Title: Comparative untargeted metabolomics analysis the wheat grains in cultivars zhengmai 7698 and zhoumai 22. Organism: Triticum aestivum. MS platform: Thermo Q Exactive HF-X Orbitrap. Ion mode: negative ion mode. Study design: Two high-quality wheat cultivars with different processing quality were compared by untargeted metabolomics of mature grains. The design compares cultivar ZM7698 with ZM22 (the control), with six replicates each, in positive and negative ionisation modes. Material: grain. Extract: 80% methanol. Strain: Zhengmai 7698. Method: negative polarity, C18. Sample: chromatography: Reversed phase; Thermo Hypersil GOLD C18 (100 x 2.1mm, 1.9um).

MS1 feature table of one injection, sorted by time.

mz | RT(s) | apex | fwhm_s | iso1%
132.9224 | 563 | 1.4e6 | 12 | -
560.5053 | 563 | 1.4e6 | 12 | -
307.1892 | 563 | 1.2e6 | 6 | -
1016.2437 | 563 | 1.2e6 | 6 | 46
297.2435 | 564 | 6.7e6 | 5 | 23
496.2685 | 564 | 5.4e6 | 5 | 21
501.2240 | 564 | 5.3e6 | 6 | 28
471.3117 | 564 | 4.4e6 | 5 | 30
115.9195 | 564 | 4.4e6 | 15 | -
281.2485 | 564 | 2.6e6 | 9 | 19
677.5002 | 564 | 2.0e6 | 8 | 44
427.2852 | 564 | 1.7e6 | 5 | 38
152.9949 | 564 | 1.7e6 | 9 | -
518.2502 | 564 | 1.6e6 | 5 | -
659.1812 | 564 | 1.4e6 | 6 | -
507.3089 | 564 | 1.3e6 | 6 | -
609.5580 | 564 | 1.2e6 | 18 | -
465.3074 | 564 | 2.7e6 | 5 | 28
591.1933 | 564 | 2.0e6 | 6 | 27
365.2309 | 564 | 1.8e6 | 6 | 23
563.3439 | 565 | 3.7e6 | 4 | -
569.2117 | 565 | 1.5e6 | 6 | -
584.5265 | 565 | 1.1e6 | 12 | -
419.3018 | 565 | 1.1e6 | 4 | -
782.4967 | 566 | 5.9e6 | 22 | 42
446.9061 | 566 | 5.8e6 | 20 | 9
491.3744 | 566 | 2.4e6 | 9 | -
299.2592 | 566 | 1.6e6 | 5 | -
473.3279 | 566 | 1.5e6 | 5 | 32
513.3562 | 566 | 1.3e6 | 8 | -
571.2893 | 566 | 6.3e6 | 6 | 27
310.9310 | 567 | 6.8e6 | 21 | 6
918.4703 | 567 | 1.2e6 | 15 | -
441.3011 | 567 | 1.6e6 | 11 | -
473.2915 | 567 | 1.4e6 | 5 | -
439.2493 | 569 | 1.1e6 | 5 | -
399.2753 | 569 | 8.0e6 | 5 | -
225.2221 | 569 | 6.4e6 | 5 | 14
475.1904 | 569 | 2.3e6 | 5 | 25
543.1779 | 569 | 1.7e6 | 5 | 25
